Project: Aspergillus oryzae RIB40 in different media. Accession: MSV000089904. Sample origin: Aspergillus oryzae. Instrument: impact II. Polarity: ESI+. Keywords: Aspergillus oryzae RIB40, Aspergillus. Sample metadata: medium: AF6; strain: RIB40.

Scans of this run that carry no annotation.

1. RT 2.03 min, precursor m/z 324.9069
120.0749(65),133.0795(84),155.1118(48),162.8283(66),166.0277(45),169.1272(52),171.9197(45),174.0865(45),176.0319(50),190.9292(62),191.9366(65),196.9993(49),202.8687(100),209.0376(48),220.9348(61),231.0594(47),246.8291(48),249.9790(76),267.8347(81),281.1009(49),286.9242(49),317.8156(48)

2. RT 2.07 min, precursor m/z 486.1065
181.0961(45),182.0778(100),196.0606(91),221.0411(51),233.0202(82),236.8631(44),240.0788(47),245.0426(50),262.0280(57),266.0687(46),266.9796(44),278.9523(46),290.9312(50),293.0988(64),311.9664(51),313.9460(63),347.3035(76),351.9955(61),390.3233(51),397.2189(52),414.8409(100),415.8471(58)

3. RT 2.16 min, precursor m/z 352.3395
173.8654(14),189.0516(55),191.0657(27),192.0718(15),213.0506(13),217.0480(16),219.0595(30),233.0757(14),237.0300(14),243.0625(31),244.0676(14),246.0805(14),247.0576(17),259.0571(99),260.0608(12),261.0745(33),267.0782(14),271.0611(24),280.1309(20),287.0926(13),289.0687(100),290.0725(19)

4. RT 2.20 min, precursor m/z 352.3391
145.0594(25),189.0497(25),191.0656(45),196.0620(19),197.0533(20),204.9949(18),205.8532(20),215.0659(21),219.0616(70),227.1963(20),233.0779(21),243.0623(85),259.0574(89),260.0631(29),261.0735(50),271.0586(75),272.0594(29),274.0448(25),277.8942(21),287.0881(18),289.0685(100),303.0879(18)

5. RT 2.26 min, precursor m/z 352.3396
169.1166(26),176.9380(30),177.9296(32),189.0505(57),191.0663(57),218.8834(31),219.0621(47),227.1988(48),233.0777(28),234.0808(27),243.0630(58),244.0692(32),245.0773(56),248.0599(33),259.0597(51),260.0617(39),271.0583(74),277.8895(30),279.0938(27),289.0690(60),290.0717(28),303.0865(100)

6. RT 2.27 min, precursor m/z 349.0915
172.8585(32),189.0496(53),190.8657(35),191.0662(43),198.9986(36),211.0612(35),215.0712(45),233.0757(60),234.1793(51),241.0491(37),243.0588(38),245.0777(50),247.0567(60),259.0572(70),261.0732(36),267.0764(41),271.0623(38),274.0492(42),276.8941(100),289.0700(71),303.0856(56),303.2825(34)

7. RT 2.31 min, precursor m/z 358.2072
155.8820(16),160.0929(18),161.1299(17),177.0360(100),178.0405(29),180.0726(16),183.8580(20),188.9702(19),200.8776(18),206.0444(21),209.0202(16),225.8757(27),232.9531(17),247.9874(16),256.8519(18),267.9536(18),279.2144(25),288.8436(16),296.0778(48),298.0732(16),299.0267(18),356.2895(18)

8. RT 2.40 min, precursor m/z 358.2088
145.0110(22),150.9302(25),154.9138(28),155.0235(22),164.9819(33),165.0151(23),166.8840(20),185.0867(22),197.0432(22),203.8569(39),210.9644(27),226.0705(21),230.0213(27),243.0036(36),249.8308(22),249.9980(22),253.0800(28),257.2654(22),272.8726(21),296.0778(100),306.8338(21),312.3275(39)

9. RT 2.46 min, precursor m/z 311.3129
125.0322(20),136.9257(54),145.0578(21),151.0011(21),163.0142(20),164.8685(63),165.8684(39),168.8645(43),173.1277(20),177.9666(27),180.8636(28),189.0628(20),192.8724(22),209.0423(58),218.0228(20),226.8715(35),233.9827(20),243.8492(21),247.0549(22),256.1131(24),256.2604(100),268.2974(29)

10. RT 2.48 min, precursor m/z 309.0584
209.0399(51),217.8517(15),226.0498(38),227.1975(76),230.8885(26),233.0215(15),233.9705(16),234.8883(15),248.0287(15),248.9258(18),253.0331(16),254.1068(15),254.8651(74),258.8620(31),272.0553(16),272.8766(100),273.8769(17),280.9655(21),282.8751(18),286.0476(18),290.8851(31),307.2239(39)

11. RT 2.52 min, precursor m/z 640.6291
194.1116(8),278.0800(9),311.3131(15),329.3236(18),407.0310(8),453.8045(8),483.3348(9),507.3250(10),508.3167(9),519.3361(11),527.0145(12),529.0853(9),546.9991(11),552.7831(14),560.0724(8),574.7255(9),605.4257(46),606.4329(21),607.4379(10),620.9382(8),627.4031(10),640.6349(100)

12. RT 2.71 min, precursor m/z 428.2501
129.0501(38),133.0811(86),155.0644(100),171.0626(42),173.1138(34),196.0626(38),210.0785(43),211.1418(66),217.9834(34),220.9454(40),228.1071(33),228.9706(34),236.8562(41),242.0425(51),246.0647(44),260.9939(34),313.2020(36),334.9076(37),337.8621(72),341.1568(35),347.8401(38),354.8734(62)

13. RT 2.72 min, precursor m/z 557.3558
161.0924(61),169.1178(54),171.1116(59),173.1277(52),181.0812(49),193.1203(48),201.1231(64),204.1435(72),215.1773(59),221.1125(76),239.1236(82),267.1577(100),281.1763(64),283.1529(96),345.2065(57),351.2506(44),353.9963(53),363.2200(50),379.9571(57),386.8445(48),413.2713(74),437.9733(44)

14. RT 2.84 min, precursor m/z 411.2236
155.0664(61),169.9983(61),184.0209(49),196.9595(50),198.0288(57),207.8271(61),210.9420(50),211.1411(74),212.0456(52),228.8710(47),229.0513(61),230.9087(54),235.0682(54),237.0576(52),241.0491(100),262.0251(91),264.9804(53),279.7835(55),288.8878(61),295.1961(48),295.9099(51),340.7722(51)

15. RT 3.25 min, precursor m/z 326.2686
169.0117(15),183.0976(27),242.9789(13),243.8493(16),244.9766(13),245.0777(25),245.8588(13),246.8607(46),248.8309(16),263.0913(20),263.8116(14),264.8704(22),279.0922(100),280.0922(26),283.1711(18),285.2766(87),286.2802(21),288.0002(16),289.1989(15),303.2907(13),309.1051(15),311.3105(20)

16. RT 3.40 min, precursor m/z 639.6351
194.1096(5),231.2105(4),262.0292(7),311.3112(17),329.3198(12),387.3055(5),402.2032(4),403.3400(5),405.1086(6),489.9616(5),507.3208(11),508.3279(7),509.3193(8),528.9557(7),559.9097(5),565.7017(5),605.4302(24),606.4297(5),607.4294(5),618.3320(4),626.4440(7),639.6329(100)

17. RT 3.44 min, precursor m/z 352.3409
130.1025(43),145.0972(51),146.0529(75),152.0506(46),161.1282(47),166.0494(66),169.9323(53),185.9406(43),192.8632(65),203.9020(51),210.9373(44),211.8634(43),217.0840(57),225.0399(60),227.1964(74),228.0888(100),243.0001(51),245.8851(49),268.0820(57),277.8941(68),289.0690(54),336.1931(74)

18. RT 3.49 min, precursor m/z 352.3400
115.9495(46),120.9339(30),129.1036(39),143.1184(46),170.0237(52),196.0565(32),200.0478(30),210.0757(44),211.0627(43),211.1399(100),220.8587(35),227.1959(81),235.8331(46),238.0116(32),251.0018(30),267.0799(40),281.0570(82),285.0867(30),288.1047(31),289.0704(44),299.0117(32),337.2012(30)

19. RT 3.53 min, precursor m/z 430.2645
128.9560(41),169.9979(43),184.0143(53),188.1223(38),192.9767(43),194.1109(75),207.0139(43),211.0778(41),221.1242(38),226.0493(100),235.0298(40),236.1439(43),236.9173(51),241.9236(38),244.8621(38),245.0898(56),260.9139(39),277.8112(38),301.9023(40),325.2562(38),326.8442(40),354.9949(47)

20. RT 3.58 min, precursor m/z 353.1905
127.0880(6),157.1358(4),185.1684(6),213.1996(6),227.2155(4),231.2106(3),241.2331(8),245.2262(4),259.2420(4),283.2803(4),301.2887(4),309.2956(8),310.2985(3),311.0667(3),311.3119(100),312.3146(23),313.3139(6),329.3229(96),330.3257(28),331.3234(5)

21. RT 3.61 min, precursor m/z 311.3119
141.9902(33),142.9746(32),156.8832(44),156.9247(30),164.8675(100),164.9367(51),165.9431(33),169.9811(31),170.0197(31),171.0287(33),178.1026(31),181.9880(47),187.8771(38),194.0971(34),201.8527(37),202.0840(30),205.8344(30),207.0190(32),210.8746(60),224.0955(30),256.2617(63),257.0782(35)

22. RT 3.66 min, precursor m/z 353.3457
127.0892(24),143.1198(36),153.9407(23),164.8502(29),175.1446(24),179.8692(23),184.9821(33),188.0983(27),210.0750(39),211.1389(23),212.8554(23),220.8620(25),226.0853(28),227.1972(38),233.0364(44),237.0284(27),241.0287(25),241.8499(28),267.0759(100),275.0031(24),278.8902(44),280.1352(43)

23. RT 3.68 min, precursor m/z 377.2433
159.1117(25),195.1181(20),199.1441(47),211.1400(29),217.1537(33),218.1587(26),243.0472(16),261.0208(17),265.9032(17),266.0223(20),267.2645(16),282.0311(23),293.9633(21),295.1942(20),295.8689(20),302.0179(25),324.0197(38),337.1847(21),355.1925(19),359.1738(17),375.2507(18),377.2450(100)

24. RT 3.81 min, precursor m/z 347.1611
127.0889(6),155.1010(6),172.1287(17),189.1623(9),227.1981(9),239.2335(9),245.2257(8),258.0278(10),276.8960(6),278.8945(6),283.1440(10),287.1401(8),294.9052(10),302.0169(18),309.2996(14),311.3123(100),313.2713(11),325.2902(27),327.2005(9),329.1478(12),329.3228(95),331.0827(9)

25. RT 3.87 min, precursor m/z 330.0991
148.0079(47),161.0565(67),164.8687(100),172.8595(94),178.9890(46),179.0473(77),180.9894(48),190.9293(60),205.8768(45),210.8871(53),212.8568(48),214.9204(45),225.0403(69),227.8145(48),227.9960(47),228.8740(50),230.0441(51),232.0623(68),249.9803(76),255.2286(59),262.0250(64),284.2915(71)

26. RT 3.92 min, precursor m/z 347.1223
155.1017(100),168.0048(28),190.8656(36),198.0884(54),199.0107(44),199.0888(29),209.0397(43),213.0208(27),219.0634(30),226.0837(51),227.1970(59),233.8955(29),239.1152(35),241.0944(57),241.1309(46),259.0583(39),262.0287(27),273.1302(27),276.8958(29),283.1032(32),287.1004(31),302.2457(35)

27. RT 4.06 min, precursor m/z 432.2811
131.0651(3),133.0807(100),134.0840(7),175.0930(3),177.1078(50),178.1119(5),221.1348(6)

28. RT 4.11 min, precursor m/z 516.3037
129.0498(23),133.0811(79),143.0657(20),151.0932(17),155.0648(37),155.0996(18),173.0769(100),175.0911(23),177.1073(80),194.1122(19),199.0925(24),217.1036(16),225.0395(22),226.0465(24),228.0433(25),234.1842(16),235.1107(16),239.1477(24),243.1180(32),244.0592(20),338.1978(17),499.2796(42)

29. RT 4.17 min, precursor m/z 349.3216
114.1226(63),115.1250(3),145.0957(9),159.1123(8),160.1143(3),161.1278(11),162.1312(5),177.9286(4),179.0295(4),189.0846(4),201.1601(11),219.0620(6),219.1718(6),227.1959(5),245.0772(16),276.8963(4),286.2519(5),289.0698(13),304.2625(100),305.2656(23),331.3085(4),349.3201(16)

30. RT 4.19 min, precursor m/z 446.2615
133.0443(22),147.0606(19),159.9628(19),163.0936(17),175.0927(22),177.1067(23),189.8648(18),198.0726(24),211.1379(30),212.1234(17),213.1557(17),218.0403(20),234.1831(32),240.0775(32),255.0130(19),258.0775(21),277.0094(18),279.1006(18),304.2643(20),349.3216(100),350.3263(21),387.1657(25)

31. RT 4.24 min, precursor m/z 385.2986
114.1225(39),115.1255(3),194.1106(4),201.1611(5),219.1711(3),286.2510(5),287.2531(3),304.2628(100),305.2657(14),331.3086(7),349.3211(88),350.3252(27)

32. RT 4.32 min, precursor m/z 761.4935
185.0752(18),194.1109(65),263.1214(18),277.2150(38),295.2244(46),304.2350(23),321.2416(19),339.2510(17),345.2775(26),365.2707(22),373.2740(19),391.2824(28),429.1955(31),430.1991(21),447.2049(100),537.3670(17),599.3936(23),665.3222(28),708.3412(87),709.3477(83),710.3506(28),711.3571(20)

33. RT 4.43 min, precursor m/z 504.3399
133.0798(100),177.1078(91),194.1101(69),200.1087(30),210.0389(20),212.2367(19),217.9823(19),225.0395(31),226.0491(24),227.0561(31),232.0585(32),242.9805(29),244.0596(48),246.0526(28),250.9741(30),262.0252(48),285.1214(19),299.1067(18),315.9364(19),375.9601(19),404.1686(23),454.2864(19)

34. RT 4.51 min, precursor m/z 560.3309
125.0539(12),133.0806(83),137.0541(11),151.0907(11),155.0655(66),156.0687(13),173.0759(31),175.0924(21),177.1079(90),178.1116(9),195.1187(16),199.0921(44),217.1037(25),221.1350(15),239.1460(12),243.1199(36),261.1313(100),287.1474(41),305.1584(37),331.1747(13),375.2029(10),543.3047(20)

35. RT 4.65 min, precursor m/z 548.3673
120.0762(24),133.0807(100),172.1301(48),177.1074(51),178.1112(33),194.1110(72),195.1143(31),197.0610(28),205.9871(41),225.0410(65),226.0477(27),229.0804(26),229.1137(27),256.0624(25),262.0281(42),264.0234(50),311.1684(25),332.9479(30),365.8544(27),374.0673(35),391.0317(25),415.2314(27)

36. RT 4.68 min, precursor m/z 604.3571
125.0542(10),131.0650(10),133.0806(100),151.0918(12),155.0655(84),173.0764(27),175.0921(22),177.1077(78),195.1187(17),199.0924(41),217.1036(17),221.1350(15),239.1459(17),243.1199(32),261.1312(52),283.1732(9),287.1475(34),305.1582(55),331.1744(16),349.1860(14),375.2011(9),587.3304(24)

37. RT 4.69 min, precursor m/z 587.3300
125.0546(12),129.0493(9),131.0652(14),133.0805(100),134.0842(9),137.0536(13),155.0655(87),156.0689(9),173.0762(34),175.0922(25),177.1081(61),195.1188(27),199.0921(25),217.1048(13),239.1457(24),243.1208(21),261.1303(12),287.1476(35),305.1581(15),331.1743(19),375.2021(10),585.2902(11)

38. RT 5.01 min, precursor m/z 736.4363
133.0806(97),155.0654(56),173.0764(29),175.0920(20),177.1078(100),178.1112(11),195.1185(13),199.0927(29),217.1034(18),219.1196(12),221.1349(23),239.1460(17),243.1203(27),261.1311(27),283.1732(15),287.1473(33),305.1583(25),327.2007(9),331.1746(18),349.1851(12),375.2018(13),719.4097(16)

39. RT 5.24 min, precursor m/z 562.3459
133.0806(77),155.0655(18),175.0921(20),177.1077(100),195.1188(60),199.0926(35),221.1349(34),239.1462(79),243.1200(62),250.1384(20),272.1522(23),283.1735(71),287.1472(65),327.2006(56),331.1744(55),371.2275(52),375.2013(37),415.2546(39),419.2285(22),459.2816(20),545.3194(53),545.8212(25)

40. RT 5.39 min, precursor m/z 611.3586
133.0806(81),155.0655(16),175.0922(17),177.1077(100),195.1186(27),199.0923(18),219.1190(12),221.1349(36),239.1463(35),243.1198(34),265.1626(10),283.1734(41),287.1474(36),288.1510(9),327.2002(36),331.1744(31),371.2274(31),375.2015(26),415.2544(21),419.2287(17),459.2812(13),463.2552(15)

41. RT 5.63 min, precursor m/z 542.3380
133.0807(52),177.1076(100),195.1190(22),221.1348(52),239.1460(46),265.1627(25),283.1732(40),287.1473(25),309.1892(15),327.2012(40),331.1741(19),371.2277(38),375.2009(17),415.2541(41),459.2813(44),503.3085(31),525.3124(39),525.6463(42),525.9822(23),530.9881(35),531.3223(24),531.6558(17)

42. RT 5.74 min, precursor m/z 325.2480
109.0958(5),136.1079(3),154.1181(100),155.1208(7),171.1448(30),172.1488(3),180.1333(4),180.9400(20),181.9391(6),196.9346(24),198.9506(34),199.9483(9),214.9461(13),215.9465(3),216.9614(17),217.9420(4),217.9618(5),218.9586(5),232.9582(3),242.1130(4),259.0578(11),279.0893(5)

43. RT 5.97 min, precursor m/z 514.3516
140.1028(5),154.1182(58),155.1208(6),157.1288(5),170.1137(4),171.1449(100),172.1289(4),172.1482(10),291.2053(5),292.1885(6),305.2212(7),306.2065(6),309.2162(31),310.2194(4),323.2320(25),324.2161(3),324.2339(3),327.2269(25),328.2292(5),341.2420(16),342.2463(3)

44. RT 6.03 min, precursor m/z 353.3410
135.0763(41),151.0730(43),152.1030(53),155.1028(49),165.1590(44),169.0950(45),171.0773(46),172.1277(41),181.1918(63),184.0372(44),196.0390(41),201.1244(53),205.0796(45),211.1414(63),212.1607(83),219.1701(56),236.0700(41),246.0517(45),254.0794(100),266.0795(61),267.0744(54),350.2308(45)

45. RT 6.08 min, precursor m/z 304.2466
130.9202(65),132.9352(75),148.9297(58),152.9980(24),155.1026(32),158.9265(44),160.9034(23),172.8562(28),173.8679(24),176.9269(72),182.0182(24),184.0353(27),190.8682(28),193.0447(100),194.9361(100),196.9360(27),204.9326(80),210.0762(49),212.9485(32),228.0763(32),241.0815(54),288.2293(30)

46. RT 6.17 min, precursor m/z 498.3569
140.1015(5),154.1181(49),155.1220(4),157.1285(15),171.1447(100),172.1286(7),172.1469(5),222.1434(4),290.0583(3),291.2043(4),294.2043(6),305.2197(7),309.2157(11),310.2178(4),311.2319(9),312.2326(3),323.2315(11),325.2482(8),327.2283(8),341.2416(6)

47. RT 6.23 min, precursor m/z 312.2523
109.0955(25),147.1121(32),149.1284(24),150.1297(30),153.0851(29),155.1024(85),159.1134(34),160.0018(29),161.0921(26),161.1272(32),164.8687(100),165.1235(30),166.8967(64),167.8975(24),168.8929(43),172.1271(53),175.1419(27),191.0339(26),191.1387(26),210.0794(32),256.2594(34),260.2034(27)

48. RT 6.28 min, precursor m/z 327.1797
107.0809(35),118.0838(42),121.0106(43),135.0748(50),145.0963(44),147.0754(44),147.1125(70),151.9366(47),152.1020(84),154.1163(45),159.1132(37),170.1126(41),171.1439(50),172.1290(100),173.1285(39),175.1071(45),177.1202(52),226.8707(42),235.1658(37),250.1077(86),275.1992(52),279.0919(49)

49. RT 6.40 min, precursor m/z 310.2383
119.0808(54),121.0091(56),133.0960(76),137.0906(50),140.0645(66),147.0766(50),155.1010(100),157.0986(47),164.9005(44),166.8960(74),168.8946(71),170.0203(72),176.1384(61),184.8571(44),195.1358(46),219.1721(55),223.1301(49),230.8881(46),237.8751(47),247.2064(46),266.0864(49),292.2283(51)

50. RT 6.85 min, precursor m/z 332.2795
123.1134(41),135.1103(46),141.0837(49),147.1127(39),155.1017(75),161.0904(53),161.1302(58),166.8980(100),167.1038(52),168.8936(53),170.1126(89),181.1173(44),181.1545(60),183.0023(41),183.1340(41),184.9085(57),186.1436(64),187.9970(42),191.1746(41),261.2181(72),270.2406(44),276.1993(46)

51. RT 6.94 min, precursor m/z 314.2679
133.0976(35),137.0914(35),147.1115(100),154.9964(64),155.1009(100),156.1045(51),159.9222(40),161.0910(48),165.0312(40),168.0053(37),168.8630(40),171.9469(51),173.1281(43),175.1430(45),192.0389(40),201.8604(35),207.9669(38),212.1975(42),213.8593(36),226.0490(61),279.2269(35),312.3250(44)

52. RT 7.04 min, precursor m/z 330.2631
109.0964(47),119.0807(100),123.0765(47),125.0901(42),133.0949(84),135.1113(50),145.0964(85),149.0926(62),149.1280(42),155.1019(78),156.1081(50),159.1120(64),161.1267(46),165.1233(94),166.8974(79),169.1182(45),170.1136(53),184.9093(69),225.0531(52),249.9820(54),275.2007(54),293.2122(50)

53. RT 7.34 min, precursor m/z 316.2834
125.0909(5),133.0956(6),137.1272(7),147.1124(6),149.1278(7),155.1022(13),161.1287(10),165.1237(5),172.1272(6),183.1700(6),184.8582(8),189.1572(5),203.1397(13),219.1709(100),219.2085(6),220.1748(26),222.1148(6),256.2619(6),264.0266(5),267.2543(7),268.2614(9),298.2748(17)

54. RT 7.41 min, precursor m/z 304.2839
131.9261(36),132.9355(100),135.1111(27),147.1112(34),148.9302(51),163.1054(28),164.1492(26),172.8583(42),173.8654(30),175.0129(34),176.9292(71),194.9383(32),196.0398(29),202.9369(24),204.9318(52),210.0750(29),217.9511(36),244.2610(53),246.0979(27),256.2629(30),260.2355(26),284.2592(34)

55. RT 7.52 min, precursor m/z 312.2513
121.0957(54),123.0757(27),131.0804(50),133.0964(40),135.1107(49),137.0896(34),145.0968(34),147.1120(34),149.0913(31),151.1074(100),153.1224(30),155.1023(31),159.1124(41),161.1280(47),163.1066(66),165.1243(37),177.1226(40),179.1400(29),254.2455(27),256.2618(28),277.2153(59),298.2735(31)

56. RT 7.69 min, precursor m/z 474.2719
170.1124(4),194.1125(5),262.0255(4),264.1900(3),278.2458(4),292.2256(3),296.2571(3),299.1464(47),300.1518(4),307.2352(4),310.2374(4),327.1798(100),328.1833(22),329.1862(4),365.1651(3),424.1747(3),459.2842(9),474.2722(23)

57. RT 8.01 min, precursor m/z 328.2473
121.0952(12),123.0754(20),125.0909(12),133.0957(18),135.1115(44),145.0956(22),147.0753(14),147.1126(11),149.0913(12),151.1069(25),153.1228(59),161.1280(18),163.1072(32),165.1228(100),166.1265(13),179.1388(28),181.1176(95),198.1452(24),249.2186(19),259.2036(12),277.2147(40),278.2171(11)

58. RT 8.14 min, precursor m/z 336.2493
284.2933(100),285.2968(55),286.2999(6),315.3094(3),332.3156(12),333.3188(10),336.2498(5)

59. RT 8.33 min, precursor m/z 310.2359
121.0953(15),131.0805(10),133.0957(10),135.0765(11),135.1122(13),147.1118(18),149.0908(15),151.1077(14),155.1032(14),159.0157(100),160.0187(17),163.1078(12),165.1230(16),177.1221(11),179.1389(24),193.1181(26),247.2033(40),248.2067(14),291.1917(10),293.2094(34),296.2912(16),308.2200(14)

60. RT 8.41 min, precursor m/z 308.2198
119.0809(10),121.0964(14),131.0806(11),133.0968(8),137.0907(9),147.1114(13),149.0911(23),155.1024(14),159.0165(39),163.1069(51),165.1226(39),177.1233(10),179.1393(9),181.1183(35),193.1187(16),205.1186(11),247.2033(100),248.2061(18),275.2013(13),291.1949(13),293.2090(15),308.2202(19)

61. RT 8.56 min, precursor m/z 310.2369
121.0966(4),131.0802(5),145.0961(5),147.1123(3),149.0913(20),163.1072(5),169.1178(3),179.1389(13),191.1029(5),229.1916(4),247.2033(100),248.2068(22),275.1992(8)

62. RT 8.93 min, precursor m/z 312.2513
119.0806(14),121.0968(14),123.0758(13),131.0792(19),133.0965(23),139.1058(13),147.1119(20),149.0550(15),155.1024(14),163.1072(24),165.1225(15),169.1179(15),179.1389(28),183.1340(15),193.1548(35),197.1498(12),233.1875(13),247.2031(100),248.2065(21),255.2306(17),268.2990(15),293.2100(18)

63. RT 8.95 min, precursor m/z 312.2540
119.0805(10),123.0757(11),123.1121(11),131.0813(12),133.0954(17),145.0959(11),147.0757(12),149.0919(22),155.1026(20),159.0157(12),163.1066(11),177.1596(13),179.1392(21),183.1329(17),193.1544(37),194.1587(12),233.1867(10),237.8759(11),247.2027(100),248.2056(24),255.2286(13),293.2100(10)
